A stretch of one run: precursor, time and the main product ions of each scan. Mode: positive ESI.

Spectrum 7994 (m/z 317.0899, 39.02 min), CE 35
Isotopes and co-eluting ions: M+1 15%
Mz 98.970 Int 3
Mz 111.089 Int 4
Mz 131.023 Int 3
Mz 145.065 Int 3
Mz 167.071 Int 4
Mz 176.029 Int 3
Mz 207.113 Int 4
Mz 209.164 Int 4
Mz 211.984 Int 6
Mz 213.144 Int 3
Mz 220.990 Int 3
Mz 246.914 Int 3
Mz 253.179 Int 6
Mz 254.920 Int 4
Mz 259.772 Int 5
Mz 261.003 Int 69
Mz 262.093 Int 19
Mz 271.189 Int 15
Mz 272.924 Int 25
Mz 273.983 Int 21
Mz 274.961 Int 5
Mz 276.141 Int 7
Mz 277.863 Int 7
Mz 280.263 Int 17
Mz 281.138 Int 4
Mz 289.303 Int 4
Mz 291.853 Int 8
Mz 294.685 Int 7
Mz 295.741 Int 4
Mz 298.219 Int 100
Mz 299.170 Int 17
Mz 301.137 Int 3
Mz 306.049 Int 4
Mz 308.104 Int 17
Mz 309.024 Int 5
Mz 310.758 Int 4

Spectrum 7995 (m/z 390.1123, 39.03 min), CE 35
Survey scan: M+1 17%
Mz 137.005 Int 6
Mz 163.114 Int 9
Mz 164.138 Int 18
Mz 165.129 Int 17
Mz 178.152 Int 12
Mz 199.184 Int 9
Mz 231.975 Int 8
Mz 235.210 Int 9
Mz 249.200 Int 14
Mz 254.222 Int 6
Mz 289.333 Int 9
Mz 297.777 Int 8
Mz 307.044 Int 28
Mz 307.996 Int 100
Mz 317.027 Int 11
Mz 317.889 Int 12
Mz 329.864 Int 11
Mz 333.699 Int 8
Mz 335.016 Int 7
Mz 342.928 Int 11
Mz 345.757 Int 31
Mz 348.801 Int 71
Mz 349.713 Int 7
Mz 352.007 Int 10
Mz 353.101 Int 23
Mz 357.118 Int 25
Mz 360.067 Int 23
Mz 362.231 Int 21
Mz 364.933 Int 6
Mz 370.708 Int 19
Mz 371.359 Int 29
Mz 372.214 Int 80
Mz 374.990 Int 7
Mz 375.961 Int 9
Mz 381.213 Int 20
Mz 383.887 Int 6

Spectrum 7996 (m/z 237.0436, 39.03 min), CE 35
Mz 151.066 Int 10
Mz 152.035 Int 2
Mz 166.101 Int 100
Mz 167.139 Int 13

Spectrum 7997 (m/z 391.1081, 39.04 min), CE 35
Mz 146.991 Int 14
Mz 149.017 Int 5
Mz 164.123 Int 3
Mz 167.071 Int 2
Mz 177.090 Int 8
Mz 179.052 Int 3
Mz 195.251 Int 2
Mz 210.913 Int 7
Mz 226.985 Int 3
Mz 243.022 Int 13
Mz 256.156 Int 3
Mz 297.155 Int 5
Mz 299.100 Int 6
Mz 300.229 Int 7
Mz 300.869 Int 100
Mz 331.317 Int 3
Mz 335.167 Int 6
Mz 337.412 Int 3
Mz 341.335 Int 6
Mz 344.258 Int 5
Mz 345.023 Int 4
Mz 347.353 Int 4
Mz 348.160 Int 2
Mz 350.015 Int 2
Mz 354.771 Int 5
Mz 364.317 Int 3
Mz 369.401 Int 3
Mz 372.344 Int 13
Mz 373.245 Int 19
Mz 375.931 Int 12
Mz 376.962 Int 4
Mz 380.997 Int 3
Mz 381.838 Int 3
Mz 382.829 Int 4
Mz 387.100 Int 3
Mz 388.156 Int 6

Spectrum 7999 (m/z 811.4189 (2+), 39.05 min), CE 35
Mz 308.113 Int 5
Mz 421.332 Int 2
Mz 439.177 Int 3
Mz 456.221 Int 2
Mz 538.291 Int 2
Mz 555.291 Int 2
Mz 626.343 Int 2
Mz 666.110 Int 20
Mz 666.993 Int 3
Mz 671.082 Int 2
Mz 680.078 Int 89
Mz 680.994 Int 16
Mz 722.622 Int 22
Mz 723.440 Int 6
Mz 727.609 Int 8
Mz 728.393 Int 6
Mz 736.340 Int 100
Mz 737.061 Int 96
Mz 738.008 Int 5
Mz 780.386 Int 2
Mz 788.132 Int 32
Mz 789.084 Int 6
Mz 793.242 Int 11
Mz 793.970 Int 8
Mz 801.712 Int 12
Mz 994.433 Int 6
Mz 995.441 Int 3
Mz 1065.460 Int 13
Mz 1066.416 Int 8
Mz 1164.549 Int 31
Mz 1165.500 Int 19
Mz 1166.434 Int 5
Mz 1221.572 Int 12
Mz 1222.624 Int 7
Mz 1223.579 Int 2
Mz 1358.706 Int 3

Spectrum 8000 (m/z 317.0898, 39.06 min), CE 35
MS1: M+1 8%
Mz 112.984 Int 2
Mz 151.151 Int 2
Mz 161.986 Int 2
Mz 173.075 Int 5
Mz 181.949 Int 3
Mz 185.152 Int 2
Mz 186.928 Int 3
Mz 205.193 Int 3
Mz 217.233 Int 2
Mz 227.071 Int 4
Mz 232.181 Int 3
Mz 233.006 Int 3
Mz 246.259 Int 3
Mz 247.972 Int 2
Mz 252.130 Int 5
Mz 253.005 Int 8
Mz 254.275 Int 2
Mz 255.303 Int 4
Mz 259.288 Int 4
Mz 261.038 Int 27
Mz 261.987 Int 12
Mz 263.053 Int 2
Mz 271.270 Int 9
Mz 273.117 Int 23
Mz 273.943 Int 3
Mz 276.129 Int 2
Mz 278.926 Int 5
Mz 280.312 Int 3
Mz 281.214 Int 3
Mz 288.319 Int 12
Mz 291.939 Int 4
Mz 298.311 Int 100
Mz 299.266 Int 18
Mz 301.051 Int 5
Mz 307.988 Int 3
Mz 309.226 Int 12

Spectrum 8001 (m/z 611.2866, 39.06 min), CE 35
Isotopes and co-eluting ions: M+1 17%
Mz 192.063 Int 2
Mz 195.061 Int 12
Mz 196.154 Int 6
Mz 224.164 Int 2
Mz 225.224 Int 1
Mz 236.157 Int 6
Mz 237.143 Int 4
Mz 337.155 Int 2
Mz 348.249 Int 1
Mz 349.267 Int 2
Mz 353.664 Int 2
Mz 365.272 Int 5
Mz 366.282 Int 11
Mz 367.252 Int 4
Mz 368.172 Int 6
Mz 369.264 Int 8
Mz 397.244 Int 42
Mz 398.219 Int 97
Mz 399.198 Int 14
Mz 405.315 Int 1
Mz 413.263 Int 1
Mz 414.299 Int 2
Mz 434.190 Int 2
Mz 435.199 Int 2
Mz 436.201 Int 6
Mz 437.164 Int 13
Mz 438.160 Int 2
Mz 448.174 Int 36
Mz 449.174 Int 100
Mz 450.304 Int 15
Mz 561.338 Int 2
Mz 577.645 Int 3
Mz 578.309 Int 28
Mz 579.345 Int 6
Mz 592.232 Int 2
Mz 593.208 Int 4

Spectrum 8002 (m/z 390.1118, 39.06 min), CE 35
Mz 158.168 Int 9
Mz 164.208 Int 20
Mz 207.025 Int 7
Mz 215.777 Int 13
Mz 265.774 Int 5
Mz 270.063 Int 16
Mz 291.768 Int 5
Mz 297.849 Int 19
Mz 301.883 Int 7
Mz 303.030 Int 5
Mz 305.965 Int 8
Mz 308.034 Int 100
Mz 314.166 Int 8
Mz 322.028 Int 13
Mz 333.048 Int 12
Mz 337.304 Int 6
Mz 344.236 Int 28
Mz 344.900 Int 5
Mz 346.092 Int 7
Mz 347.071 Int 9
Mz 347.910 Int 17
Mz 349.234 Int 19
Mz 354.839 Int 5
Mz 357.282 Int 6
Mz 358.839 Int 11
Mz 360.139 Int 22
Mz 362.322 Int 12
Mz 363.174 Int 14
Mz 364.221 Int 7
Mz 367.388 Int 7
Mz 368.207 Int 5
Mz 372.274 Int 36
Mz 374.943 Int 29
Mz 376.158 Int 6
Mz 378.699 Int 11
Mz 380.655 Int 12

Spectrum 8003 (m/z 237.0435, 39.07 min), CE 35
Mz 86.112 Int 100
Mz 87.125 Int 59
Mz 151.037 Int 6
Mz 166.095 Int 55
Mz 167.203 Int 6
Mz 221.089 Int 3

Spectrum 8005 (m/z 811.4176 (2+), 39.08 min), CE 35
Mz 308.227 Int 2
Mz 439.215 Int 2
Mz 456.211 Int 3
Mz 538.372 Int 1
Mz 555.232 Int 2
Mz 665.981 Int 12
Mz 667.125 Int 1
Mz 671.576 Int 1
Mz 679.805 Int 25
Mz 680.479 Int 29
Mz 681.412 Int 3
Mz 722.386 Int 5
Mz 723.097 Int 8
Mz 727.595 Int 4
Mz 728.695 Int 2
Mz 736.595 Int 100
Mz 737.464 Int 17
Mz 780.468 Int 1
Mz 788.087 Int 19
Mz 789.020 Int 4
Mz 793.211 Int 7
Mz 794.037 Int 4
Mz 801.323 Int 3
Mz 802.036 Int 5
Mz 994.449 Int 4
Mz 995.461 Int 2
Mz 1065.476 Int 7
Mz 1066.464 Int 4
Mz 1136.791 Int 1
Mz 1137.701 Int 1
Mz 1164.537 Int 16
Mz 1165.521 Int 10
Mz 1166.588 Int 3
Mz 1221.589 Int 7
Mz 1222.583 Int 3
Mz 1223.555 Int 1

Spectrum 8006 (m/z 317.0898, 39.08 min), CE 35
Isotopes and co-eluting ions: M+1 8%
Mz 135.135 Int 10
Mz 159.972 Int 2
Mz 172.929 Int 3
Mz 186.236 Int 4
Mz 191.231 Int 5
Mz 199.058 Int 3
Mz 200.057 Int 3
Mz 202.109 Int 6
Mz 209.225 Int 2
Mz 223.116 Int 5
Mz 242.146 Int 3
Mz 244.209 Int 5
Mz 245.217 Int 3
Mz 247.048 Int 8
Mz 251.913 Int 2
Mz 253.029 Int 7
Mz 257.139 Int 3
Mz 260.952 Int 43
Mz 262.107 Int 12
Mz 271.203 Int 6
Mz 273.326 Int 2
Mz 274.103 Int 6
Mz 275.830 Int 3
Mz 279.014 Int 4
Mz 280.118 Int 9
Mz 281.140 Int 2
Mz 286.204 Int 6
Mz 287.285 Int 5
Mz 289.316 Int 9
Mz 291.087 Int 7
Mz 294.970 Int 8
Mz 298.333 Int 100
Mz 301.150 Int 4
Mz 307.315 Int 5
Mz 308.100 Int 5
Mz 309.979 Int 6

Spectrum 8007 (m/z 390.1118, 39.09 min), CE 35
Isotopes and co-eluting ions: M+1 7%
Mz 135.989 Int 10
Mz 164.140 Int 19
Mz 165.054 Int 43
Mz 189.930 Int 6
Mz 208.941 Int 9
Mz 255.092 Int 7
Mz 277.270 Int 7
Mz 290.743 Int 9
Mz 294.009 Int 6
Mz 298.004 Int 21
Mz 305.273 Int 7
Mz 305.890 Int 15
Mz 308.020 Int 99
Mz 311.990 Int 8
Mz 317.296 Int 7
Mz 320.154 Int 7
Mz 321.988 Int 43
Mz 330.182 Int 25
Mz 340.746 Int 14
Mz 343.202 Int 35
Mz 344.353 Int 13
Mz 345.904 Int 13
Mz 348.293 Int 11
Mz 349.002 Int 16
Mz 352.042 Int 7
Mz 353.266 Int 9
Mz 354.374 Int 11
Mz 362.124 Int 15
Mz 371.452 Int 29
Mz 372.389 Int 100
Mz 375.010 Int 32
Mz 376.164 Int 39
Mz 380.461 Int 17
Mz 382.051 Int 27
Mz 386.669 Int 13
Mz 387.689 Int 10

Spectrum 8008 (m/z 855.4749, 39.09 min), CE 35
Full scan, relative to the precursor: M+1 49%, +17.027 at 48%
Mz 253.261 Int 14
Mz 352.146 Int 20
Mz 441.944 Int 7
Mz 468.995 Int 8
Mz 478.311 Int 10
Mz 501.052 Int 8
Mz 515.923 Int 50
Mz 558.732 Int 8
Mz 577.094 Int 10
Mz 602.299 Int 8
Mz 608.300 Int 11
Mz 618.009 Int 9
Mz 618.666 Int 9
Mz 632.950 Int 37
Mz 634.158 Int 23
Mz 636.383 Int 9
Mz 666.671 Int 10
Mz 677.111 Int 10
Mz 712.352 Int 7
Mz 721.283 Int 7
Mz 763.378 Int 14
Mz 774.194 Int 12
Mz 777.173 Int 8
Mz 782.047 Int 52
Mz 797.253 Int 9
Mz 802.728 Int 8
Mz 808.999 Int 20
Mz 810.527 Int 22
Mz 811.244 Int 20
Mz 813.876 Int 36
Mz 823.939 Int 9
Mz 826.775 Int 11
Mz 833.405 Int 18
Mz 837.326 Int 100
Mz 839.914 Int 9
Mz 841.060 Int 11

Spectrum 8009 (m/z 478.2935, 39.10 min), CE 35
Mz 337.240 Int 100
Mz 460.204 Int 4

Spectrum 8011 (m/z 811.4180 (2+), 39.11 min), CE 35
Mz 308.291 Int 2
Mz 421.233 Int 2
Mz 439.300 Int 2
Mz 456.175 Int 2
Mz 538.373 Int 2
Mz 555.243 Int 1
Mz 609.455 Int 1
Mz 665.830 Int 7
Mz 666.545 Int 9
Mz 671.149 Int 2
Mz 680.107 Int 51
Mz 681.053 Int 10
Mz 722.599 Int 12
Mz 723.457 Int 3
Mz 727.784 Int 4
Mz 728.453 Int 1
Mz 736.598 Int 100
Mz 737.467 Int 20
Mz 738.222 Int 1
Mz 788.156 Int 21
Mz 789.238 Int 4
Mz 793.243 Int 7
Mz 794.095 Int 3
Mz 801.725 Int 5
Mz 994.557 Int 4
Mz 995.597 Int 3
Mz 1065.547 Int 9
Mz 1066.495 Int 4
Mz 1067.607 Int 1
Mz 1164.531 Int 19
Mz 1165.521 Int 11
Mz 1166.720 Int 4
Mz 1221.535 Int 5
Mz 1222.571 Int 3
Mz 1223.713 Int 2
Mz 1358.760 Int 2

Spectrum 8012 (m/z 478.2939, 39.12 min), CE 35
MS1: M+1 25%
Mz 337.235 Int 100
Mz 460.279 Int 3

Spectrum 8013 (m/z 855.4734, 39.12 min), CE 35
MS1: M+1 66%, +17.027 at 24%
Mz 299.259 Int 10
Mz 313.290 Int 8
Mz 351.061 Int 11
Mz 376.115 Int 8
Mz 409.326 Int 16
Mz 456.282 Int 6
Mz 484.841 Int 13
Mz 516.214 Int 28
Mz 516.961 Int 7
Mz 530.929 Int 8
Mz 556.376 Int 7
Mz 558.979 Int 17
Mz 563.998 Int 12
Mz 570.463 Int 24
Mz 577.358 Int 14
Mz 623.948 Int 7
Mz 632.958 Int 68
Mz 691.432 Int 8
Mz 696.324 Int 19
Mz 706.968 Int 10
Mz 707.850 Int 9
Mz 708.935 Int 13
Mz 712.568 Int 7
Mz 750.077 Int 9
Mz 772.436 Int 18
Mz 775.420 Int 19
Mz 808.018 Int 10
Mz 809.305 Int 8
Mz 811.059 Int 10
Mz 811.981 Int 12
Mz 813.772 Int 7
Mz 819.934 Int 7
Mz 826.915 Int 28
Mz 827.886 Int 17
Mz 837.409 Int 100
Mz 840.009 Int 15

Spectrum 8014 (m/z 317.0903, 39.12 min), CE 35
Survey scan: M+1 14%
Mz 144.929 Int 3
Mz 147.157 Int 4
Mz 166.038 Int 3
Mz 174.142 Int 3
Mz 176.167 Int 6
Mz 187.897 Int 7
Mz 191.185 Int 11
Mz 198.191 Int 3
Mz 204.220 Int 7
Mz 204.987 Int 6
Mz 207.203 Int 4
Mz 215.200 Int 2
Mz 227.049 Int 17
Mz 231.249 Int 19
Mz 251.009 Int 9
Mz 253.087 Int 26
Mz 259.095 Int 9
Mz 261.012 Int 100
Mz 262.247 Int 12
Mz 271.049 Int 26
Mz 272.989 Int 20
Mz 274.149 Int 21
Mz 275.143 Int 23
Mz 275.867 Int 16
Mz 279.109 Int 25
Mz 283.154 Int 3
Mz 288.130 Int 29
Mz 289.070 Int 18
Mz 289.969 Int 9
Mz 292.944 Int 8
Mz 293.857 Int 17
Mz 300.171 Int 4
Mz 302.260 Int 7
Mz 303.260 Int 11
Mz 308.822 Int 38
Mz 313.332 Int 3

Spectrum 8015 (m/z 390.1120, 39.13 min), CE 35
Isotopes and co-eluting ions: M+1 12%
Mz 137.138 Int 12
Mz 155.163 Int 4
Mz 165.013 Int 15
Mz 178.217 Int 4
Mz 212.216 Int 5
Mz 240.261 Int 5
Mz 251.106 Int 18
Mz 277.260 Int 6
Mz 286.081 Int 7
Mz 304.190 Int 5
Mz 305.923 Int 5
Mz 308.063 Int 100
Mz 318.890 Int 4
Mz 321.920 Int 9
Mz 324.256 Int 7
Mz 326.970 Int 11
Mz 328.212 Int 5
Mz 329.845 Int 11
Mz 331.366 Int 5
Mz 333.092 Int 10
Mz 334.892 Int 5
Mz 344.264 Int 9
Mz 345.167 Int 7
Mz 346.208 Int 19
Mz 349.108 Int 15
Mz 354.159 Int 5
Mz 358.708 Int 11
Mz 361.928 Int 12
Mz 363.024 Int 18
Mz 364.706 Int 6
Mz 368.007 Int 6
Mz 370.135 Int 9
Mz 371.271 Int 27
Mz 372.210 Int 56
Mz 374.755 Int 6
Mz 381.325 Int 17

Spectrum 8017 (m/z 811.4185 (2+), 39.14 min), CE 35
Mz 308.196 Int 3
Mz 439.267 Int 1
Mz 456.311 Int 2
Mz 538.427 Int 1
Mz 665.788 Int 7
Mz 666.526 Int 7
Mz 671.175 Int 1
Mz 672.055 Int 1
Mz 680.082 Int 51
Mz 680.995 Int 9
Mz 681.999 Int 2
Mz 722.628 Int 15
Mz 723.654 Int 3
Mz 727.376 Int 1
Mz 728.189 Int 5
Mz 736.583 Int 100
Mz 737.464 Int 19
Mz 780.293 Int 2
Mz 788.146 Int 17
Mz 789.111 Int 3
Mz 793.225 Int 9
Mz 794.119 Int 4
Mz 795.107 Int 1
Mz 801.718 Int 6
Mz 994.492 Int 4
Mz 995.593 Int 2
Mz 1065.548 Int 7
Mz 1066.553 Int 4
Mz 1067.521 Int 1
Mz 1164.562 Int 17
Mz 1165.563 Int 10
Mz 1166.591 Int 4
Mz 1221.588 Int 7
Mz 1222.686 Int 4
Mz 1223.662 Int 2
Mz 1358.736 Int 1

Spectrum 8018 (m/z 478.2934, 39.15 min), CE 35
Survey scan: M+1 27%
Mz 337.267 Int 100
Mz 460.305 Int 4

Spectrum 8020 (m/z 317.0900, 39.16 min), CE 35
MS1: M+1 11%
Mz 113.042 Int 3
Mz 147.064 Int 3
Mz 175.122 Int 6
Mz 178.211 Int 4
Mz 196.802 Int 7
Mz 211.822 Int 4
Mz 214.167 Int 17
Mz 216.192 Int 8
Mz 222.878 Int 4
Mz 233.045 Int 4
Mz 242.283 Int 5
Mz 243.178 Int 5
Mz 247.095 Int 4
Mz 253.133 Int 6
Mz 256.324 Int 5
Mz 259.078 Int 11
Mz 261.035 Int 50
Mz 261.939 Int 10
Mz 262.862 Int 4
Mz 267.055 Int 4
Mz 271.238 Int 3
Mz 272.984 Int 8
Mz 274.045 Int 6
Mz 274.995 Int 10
Mz 280.316 Int 26
Mz 280.996 Int 3
Mz 289.068 Int 5
Mz 290.725 Int 3
Mz 294.046 Int 27
Mz 296.992 Int 10
Mz 298.308 Int 100
Mz 299.273 Int 26
Mz 301.117 Int 7
Mz 302.193 Int 8
Mz 308.740 Int 4
Mz 309.718 Int 3

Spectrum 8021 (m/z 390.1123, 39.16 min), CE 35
Mz 134.161 Int 6
Mz 165.127 Int 8
Mz 197.916 Int 7
Mz 260.192 Int 12
Mz 281.152 Int 6
Mz 282.257 Int 10
Mz 289.237 Int 8
Mz 294.032 Int 4
Mz 297.992 Int 6
Mz 305.275 Int 7
Mz 308.003 Int 100
Mz 312.073 Int 7
Mz 314.085 Int 6
Mz 321.357 Int 10
Mz 321.976 Int 10
Mz 325.312 Int 8
Mz 326.801 Int 6
Mz 330.042 Int 6
Mz 333.134 Int 7
Mz 334.912 Int 9
Mz 337.370 Int 13
Mz 341.664 Int 6
Mz 343.362 Int 6
Mz 344.186 Int 25
Mz 345.206 Int 7
Mz 346.049 Int 15
Mz 349.110 Int 22
Mz 354.057 Int 5
Mz 358.085 Int 4
Mz 363.199 Int 7
Mz 364.764 Int 5
Mz 371.419 Int 36
Mz 372.213 Int 38
Mz 373.096 Int 14
Mz 375.003 Int 30
Mz 380.711 Int 6

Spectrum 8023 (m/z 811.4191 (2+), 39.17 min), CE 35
Mz 308.280 Int 5
Mz 421.324 Int 2
Mz 439.188 Int 3
Mz 456.248 Int 2
Mz 538.339 Int 2
Mz 609.234 Int 2
Mz 626.341 Int 3
Mz 666.094 Int 23
Mz 667.146 Int 4
Mz 671.400 Int 3
Mz 680.086 Int 87
Mz 681.070 Int 11
Mz 722.636 Int 21
Mz 723.587 Int 5
Mz 728.213 Int 6
Mz 736.334 Int 100
Mz 737.041 Int 98
Mz 737.886 Int 9
Mz 788.158 Int 25
Mz 789.051 Int 5
Mz 793.083 Int 8
Mz 793.810 Int 8
Mz 794.688 Int 3
Mz 801.769 Int 10
Mz 994.402 Int 6
Mz 995.501 Int 3
Mz 1065.450 Int 13
Mz 1066.572 Int 7
Mz 1164.545 Int 29
Mz 1165.563 Int 19
Mz 1166.560 Int 4
Mz 1221.605 Int 14
Mz 1222.666 Int 8
Mz 1223.642 Int 4
Mz 1224.604 Int 2
Mz 1358.710 Int 3

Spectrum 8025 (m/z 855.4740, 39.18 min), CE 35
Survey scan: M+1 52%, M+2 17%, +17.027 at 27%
Mz 283.281 Int 7
Mz 310.147 Int 7
Mz 383.826 Int 5
Mz 397.197 Int 7
Mz 487.303 Int 12
Mz 493.132 Int 6
Mz 500.189 Int 12
Mz 501.055 Int 7
Mz 516.238 Int 16
Mz 526.433 Int 9
Mz 541.122 Int 6
Mz 577.272 Int 11
Mz 579.968 Int 12
Mz 605.084 Int 9
Mz 621.305 Int 10
Mz 632.988 Int 33
Mz 667.459 Int 9
Mz 693.012 Int 6
Mz 698.648 Int 6
Mz 706.892 Int 31
Mz 710.576 Int 14
Mz 763.331 Int 9
Mz 782.037 Int 26
Mz 783.317 Int 10
Mz 798.049 Int 8
Mz 810.460 Int 17
Mz 811.077 Int 12
Mz 814.271 Int 17
Mz 822.869 Int 21
Mz 827.004 Int 30
Mz 827.995 Int 54
Mz 830.039 Int 18
Mz 832.390 Int 9
Mz 836.886 Int 100
Mz 837.553 Int 71
Mz 841.131 Int 8

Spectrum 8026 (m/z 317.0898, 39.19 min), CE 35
Mz 113.022 Int 13
Mz 116.156 Int 5
Mz 119.109 Int 5
Mz 143.060 Int 6
Mz 163.103 Int 9
Mz 182.924 Int 19
Mz 185.041 Int 7
Mz 198.991 Int 7
Mz 215.864 Int 8
Mz 229.122 Int 5
Mz 230.170 Int 11
Mz 233.899 Int 20
Mz 237.078 Int 8
Mz 240.139 Int 10
Mz 242.752 Int 6
Mz 250.852 Int 12
Mz 252.878 Int 17
Mz 258.048 Int 8
Mz 258.978 Int 6
Mz 261.048 Int 100
Mz 269.335 Int 6
Mz 271.225 Int 22
Mz 272.792 Int 23
Mz 273.822 Int 45
Mz 274.919 Int 7
Mz 277.134 Int 6
Mz 280.235 Int 42
Mz 281.123 Int 15
Mz 288.080 Int 13
Mz 288.848 Int 30
Mz 294.894 Int 5
Mz 300.295 Int 9
Mz 301.019 Int 6
Mz 307.810 Int 21
Mz 308.910 Int 36
Mz 309.739 Int 16

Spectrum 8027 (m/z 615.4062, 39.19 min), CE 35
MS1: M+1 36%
Mz 181.105 Int 2
Mz 207.194 Int 3
Mz 209.268 Int 3
Mz 221.240 Int 11
Mz 233.152 Int 2
Mz 237.253 Int 3
Mz 247.152 Int 4
Mz 249.203 Int 3
Mz 259.126 Int 3
Mz 287.169 Int 5
Mz 289.308 Int 4
Mz 297.329 Int 3
Mz 299.242 Int 2
Mz 325.205 Int 2
Mz 333.288 Int 3
Mz 351.292 Int 3
Mz 353.129 Int 3
Mz 363.138 Int 4
Mz 364.364 Int 4
Mz 371.351 Int 2
Mz 373.196 Int 3
Mz 387.268 Int 3
Mz 389.308 Int 5
Mz 411.145 Int 3
Mz 417.330 Int 4
Mz 429.303 Int 6
Mz 457.465 Int 3
Mz 465.211 Int 4
Mz 487.399 Int 2
Mz 505.299 Int 13
Mz 509.416 Int 8
Mz 523.399 Int 100
Mz 541.408 Int 3
Mz 557.356 Int 6
Mz 579.429 Int 7
Mz 597.323 Int 49

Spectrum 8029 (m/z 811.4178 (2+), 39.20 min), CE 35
Mz 308.255 Int 1
Mz 421.357 Int 1
Mz 439.174 Int 3
Mz 456.327 Int 2
Mz 538.322 Int 2
Mz 555.434 Int 1
Mz 665.857 Int 6
Mz 666.472 Int 7
Mz 679.838 Int 27
Mz 680.478 Int 27
Mz 681.416 Int 2
Mz 722.641 Int 13
Mz 723.465 Int 3
Mz 727.487 Int 1
Mz 728.163 Int 3
Mz 736.577 Int 100
Mz 737.502 Int 19
Mz 779.276 Int 1
Mz 788.124 Int 17
Mz 788.954 Int 5
Mz 793.086 Int 4
Mz 793.759 Int 3
Mz 794.547 Int 1
Mz 801.809 Int 6
Mz 994.349 Int 3
Mz 995.520 Int 3
Mz 1065.486 Int 5
Mz 1066.563 Int 4
Mz 1136.700 Int 1
Mz 1164.534 Int 16
Mz 1165.574 Int 10
Mz 1166.494 Int 2
Mz 1221.499 Int 5
Mz 1222.484 Int 4

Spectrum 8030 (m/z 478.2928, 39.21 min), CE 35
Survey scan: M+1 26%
Mz 337.310 Int 100
Mz 460.343 Int 3

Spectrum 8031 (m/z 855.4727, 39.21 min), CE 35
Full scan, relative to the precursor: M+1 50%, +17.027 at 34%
Mz 253.014 Int 6
Mz 283.767 Int 6
Mz 381.302 Int 7
Mz 382.118 Int 9
Mz 419.230 Int 5
Mz 470.196 Int 12
Mz 476.047 Int 5
Mz 501.181 Int 16
Mz 516.129 Int 20
Mz 543.922 Int 5
Mz 559.212 Int 14
Mz 576.875 Int 6
Mz 578.474 Int 9
Mz 585.082 Int 7
Mz 633.028 Int 23
Mz 634.066 Int 8
Mz 657.845 Int 14
Mz 662.932 Int 5
Mz 692.930 Int 7
Mz 706.491 Int 6
Mz 712.629 Int 7
Mz 724.541 Int 6
Mz 741.222 Int 6
Mz 748.695 Int 13
Mz 766.924 Int 6
Mz 774.166 Int 6
Mz 782.540 Int 6
Mz 783.237 Int 6
Mz 808.663 Int 18
Mz 811.050 Int 21
Mz 814.032 Int 6
Mz 823.893 Int 15
Mz 826.792 Int 60
Mz 837.177 Int 100
Mz 837.971 Int 13
Mz 838.849 Int 12

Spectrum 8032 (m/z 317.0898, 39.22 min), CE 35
Mz 117.154 Int 5
Mz 161.191 Int 6
Mz 173.202 Int 9
Mz 174.976 Int 13
Mz 176.136 Int 7
Mz 214.850 Int 7
Mz 218.932 Int 4
Mz 227.054 Int 11
Mz 239.090 Int 4
Mz 240.120 Int 5
Mz 243.129 Int 9
Mz 253.171 Int 16
Mz 257.173 Int 4
Mz 260.195 Int 11
Mz 261.158 Int 43
Mz 262.073 Int 21
Mz 263.148 Int 5
Mz 269.053 Int 4
Mz 271.252 Int 10
Mz 273.135 Int 33
Mz 273.958 Int 12
Mz 276.120 Int 14
Mz 278.964 Int 8
Mz 280.315 Int 18
Mz 284.315 Int 8
Mz 288.041 Int 10
Mz 289.276 Int 9
Mz 290.884 Int 4
Mz 293.773 Int 17
Mz 296.767 Int 7
Mz 298.315 Int 100
Mz 299.276 Int 19
Mz 301.711 Int 5
Mz 302.355 Int 4
Mz 307.946 Int 19
Mz 308.948 Int 5

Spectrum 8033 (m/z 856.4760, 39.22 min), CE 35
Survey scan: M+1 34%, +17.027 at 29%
Mz 322.135 Int 10
Mz 409.390 Int 34
Mz 410.399 Int 14
Mz 415.188 Int 8
Mz 508.294 Int 12
Mz 509.325 Int 14
Mz 579.558 Int 29
Mz 610.956 Int 11
Mz 616.197 Int 8
Mz 633.201 Int 7
Mz 634.211 Int 8
Mz 640.132 Int 23
Mz 650.335 Int 27
Mz 655.422 Int 13
Mz 682.311 Int 22
Mz 696.456 Int 16
Mz 702.333 Int 11
Mz 708.471 Int 8
Mz 745.916 Int 15
Mz 750.253 Int 9
Mz 767.378 Int 10
Mz 773.244 Int 10
Mz 774.533 Int 100
Mz 775.639 Int 16
Mz 778.454 Int 17
Mz 779.718 Int 17
Mz 795.034 Int 9
Mz 803.242 Int 54
Mz 804.216 Int 17
Mz 809.959 Int 16
Mz 811.372 Int 19
Mz 814.290 Int 100
Mz 815.135 Int 20
Mz 837.521 Int 77
Mz 838.592 Int 13
Mz 839.296 Int 9

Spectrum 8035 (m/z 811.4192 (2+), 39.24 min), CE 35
Mz 308.197 Int 2
Mz 421.246 Int 2
Mz 439.225 Int 2
Mz 456.373 Int 2
Mz 555.354 Int 1
Mz 665.735 Int 5
Mz 666.563 Int 9
Mz 670.988 Int 1
Mz 672.084 Int 2
Mz 680.064 Int 43
Mz 681.054 Int 11
Mz 688.672 Int 1
Mz 722.698 Int 12
Mz 723.593 Int 3
Mz 728.063 Int 5
Mz 736.588 Int 100
Mz 737.509 Int 21
Mz 780.597 Int 1
Mz 787.884 Int 12
Mz 788.508 Int 7
Mz 789.145 Int 3
Mz 793.217 Int 6
Mz 794.131 Int 4
Mz 801.625 Int 4
Mz 994.439 Int 2
Mz 995.444 Int 2
Mz 1065.445 Int 7
Mz 1066.527 Int 5
Mz 1164.531 Int 15
Mz 1165.526 Int 11
Mz 1166.599 Int 3
Mz 1221.487 Int 5
Mz 1222.544 Int 4
Mz 1223.398 Int 2
Mz 1358.484 Int 1
Mz 1359.746 Int 1

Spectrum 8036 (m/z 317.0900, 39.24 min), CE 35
Mz 106.136 Int 4
Mz 109.063 Int 4
Mz 121.080 Int 3
Mz 123.037 Int 3
Mz 131.168 Int 5
Mz 133.100 Int 6
Mz 177.149 Int 2
Mz 190.036 Int 3
Mz 198.126 Int 2
Mz 208.880 Int 7
Mz 224.235 Int 3
Mz 227.073 Int 9
Mz 233.145 Int 3
Mz 243.111 Int 3
Mz 245.162 Int 4
Mz 247.034 Int 4
Mz 253.202 Int 20
Mz 255.271 Int 8
Mz 257.916 Int 2
Mz 260.972 Int 100
Mz 262.127 Int 8
Mz 265.085 Int 3
Mz 270.287 Int 10
Mz 271.275 Int 13
Mz 272.932 Int 16
Mz 274.059 Int 15
Mz 275.991 Int 17
Mz 279.064 Int 7
Mz 280.318 Int 19
Mz 281.236 Int 3
Mz 287.217 Int 6
Mz 291.038 Int 4
Mz 296.767 Int 15
Mz 299.353 Int 23
Mz 302.316 Int 3
Mz 307.789 Int 10

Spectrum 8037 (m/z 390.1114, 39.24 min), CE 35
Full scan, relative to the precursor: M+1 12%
Mz 121.066 Int 4
Mz 137.138 Int 4
Mz 164.092 Int 16
Mz 165.190 Int 15
Mz 169.136 Int 9
Mz 216.908 Int 4
Mz 231.061 Int 9
Mz 241.113 Int 4
Mz 261.311 Int 8
Mz 275.225 Int 6
Mz 279.289 Int 4
Mz 281.807 Int 10
Mz 292.346 Int 8
Mz 307.982 Int 100
Mz 318.117 Int 10
Mz 322.099 Int 17
Mz 330.369 Int 8
Mz 332.982 Int 4
Mz 334.915 Int 4
Mz 336.111 Int 8
Mz 344.167 Int 8
Mz 346.065 Int 9
Mz 347.099 Int 7
Mz 349.103 Int 15
Mz 350.011 Int 6
Mz 353.707 Int 20
Mz 355.281 Int 6
Mz 361.327 Int 6
Mz 362.048 Int 4
Mz 362.794 Int 4
Mz 367.177 Int 5
Mz 372.384 Int 49
Mz 373.214 Int 7
Mz 373.996 Int 7
Mz 374.977 Int 14
Mz 376.104 Int 7

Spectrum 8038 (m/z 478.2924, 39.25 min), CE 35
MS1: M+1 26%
Mz 337.314 Int 100
Mz 460.174 Int 3

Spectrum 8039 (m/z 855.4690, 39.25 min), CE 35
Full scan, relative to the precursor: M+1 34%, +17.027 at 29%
Mz 310.026 Int 5
Mz 501.073 Int 3
Mz 513.059 Int 4
Mz 515.900 Int 3
Mz 542.070 Int 2
Mz 547.082 Int 4
Mz 559.233 Int 4
Mz 577.273 Int 4
Mz 598.125 Int 5
Mz 616.860 Int 3
Mz 632.952 Int 12
Mz 642.939 Int 5
Mz 655.559 Int 4
Mz 658.278 Int 4
Mz 707.058 Int 7
Mz 710.698 Int 7
Mz 722.223 Int 3
Mz 725.285 Int 3
Mz 755.068 Int 2
Mz 756.402 Int 3
Mz 773.514 Int 3
Mz 781.372 Int 8
Mz 792.353 Int 2
Mz 795.934 Int 9
Mz 808.091 Int 10
Mz 809.032 Int 5
Mz 814.128 Int 8
Mz 819.934 Int 4
Mz 822.425 Int 4
Mz 824.180 Int 3
Mz 826.708 Int 17
Mz 828.261 Int 9
Mz 832.645 Int 4
Mz 837.287 Int 100
Mz 838.281 Int 6
Mz 839.546 Int 5

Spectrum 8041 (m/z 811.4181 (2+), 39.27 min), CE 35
Mz 308.190 Int 3
Mz 421.289 Int 1
Mz 439.040 Int 2
Mz 456.199 Int 2
Mz 538.225 Int 2
Mz 626.431 Int 1
Mz 665.834 Int 6
Mz 666.794 Int 5
Mz 671.983 Int 1
Mz 680.089 Int 43
Mz 681.058 Int 9
Mz 682.223 Int 1
Mz 722.619 Int 13
Mz 723.676 Int 2
Mz 727.718 Int 3
Mz 728.510 Int 2
Mz 736.631 Int 100
Mz 737.552 Int 13
Mz 787.872 Int 11
Mz 788.561 Int 12
Mz 793.241 Int 7
Mz 794.086 Int 4
Mz 801.733 Int 4
Mz 994.451 Int 3
Mz 995.553 Int 2
Mz 1065.510 Int 5
Mz 1066.541 Int 4
Mz 1067.577 Int 1
Mz 1136.641 Int 1
Mz 1164.559 Int 15
Mz 1165.567 Int 9
Mz 1166.538 Int 4
Mz 1221.529 Int 6
Mz 1222.646 Int 4
Mz 1223.707 Int 2
Mz 1358.727 Int 2

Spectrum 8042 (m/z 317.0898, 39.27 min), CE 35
Mz 101.118 Int 9
Mz 129.072 Int 11
Mz 131.003 Int 23
Mz 190.113 Int 8
Mz 192.118 Int 6
Mz 199.094 Int 12
Mz 202.985 Int 9
Mz 212.160 Int 5
Mz 218.953 Int 21
Mz 225.237 Int 8
Mz 226.970 Int 13
Mz 230.226 Int 8
Mz 238.291 Int 6
Mz 253.250 Int 15
Mz 254.255 Int 6
Mz 257.105 Int 9
Mz 261.040 Int 62
Mz 262.153 Int 16
Mz 266.030 Int 7
Mz 271.254 Int 24
Mz 273.008 Int 29
Mz 274.027 Int 19
Mz 275.096 Int 15
Mz 276.123 Int 39
Mz 280.324 Int 22
Mz 281.055 Int 9
Mz 284.206 Int 23
Mz 287.970 Int 15
Mz 288.683 Int 7
Mz 293.979 Int 21
Mz 294.922 Int 8
Mz 298.282 Int 100
Mz 299.332 Int 14
Mz 305.282 Int 10
Mz 309.153 Int 18
Mz 313.136 Int 7

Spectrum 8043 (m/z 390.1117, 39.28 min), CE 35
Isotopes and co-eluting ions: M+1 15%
Mz 120.042 Int 7
Mz 147.046 Int 11
Mz 163.929 Int 28
Mz 165.058 Int 20
Mz 166.094 Int 10
Mz 217.046 Int 12
Mz 287.788 Int 6
Mz 291.264 Int 5
Mz 296.971 Int 13
Mz 298.326 Int 12
Mz 305.084 Int 7
Mz 308.036 Int 100
Mz 311.090 Int 6
Mz 316.092 Int 8
Mz 321.867 Int 35
Mz 326.304 Int 16
Mz 330.045 Int 41
Mz 331.148 Int 7
Mz 333.077 Int 26
Mz 334.026 Int 7
Mz 335.106 Int 17
Mz 343.122 Int 13
Mz 344.119 Int 21
Mz 347.219 Int 24
Mz 348.973 Int 18
Mz 353.727 Int 7
Mz 358.654 Int 7
Mz 362.300 Int 28
Mz 362.922 Int 14
Mz 363.959 Int 7
Mz 371.237 Int 41
Mz 372.246 Int 62
Mz 373.079 Int 12
Mz 374.835 Int 35
Mz 376.219 Int 31
Mz 383.281 Int 8

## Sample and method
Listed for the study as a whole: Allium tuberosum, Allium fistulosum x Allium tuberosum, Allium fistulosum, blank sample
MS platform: LTQ-FT (Thermo Fisher Scientific)
This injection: organism: Allium fistulosum; tissue: leaf; cultivar: Nissatonegi
Dataset: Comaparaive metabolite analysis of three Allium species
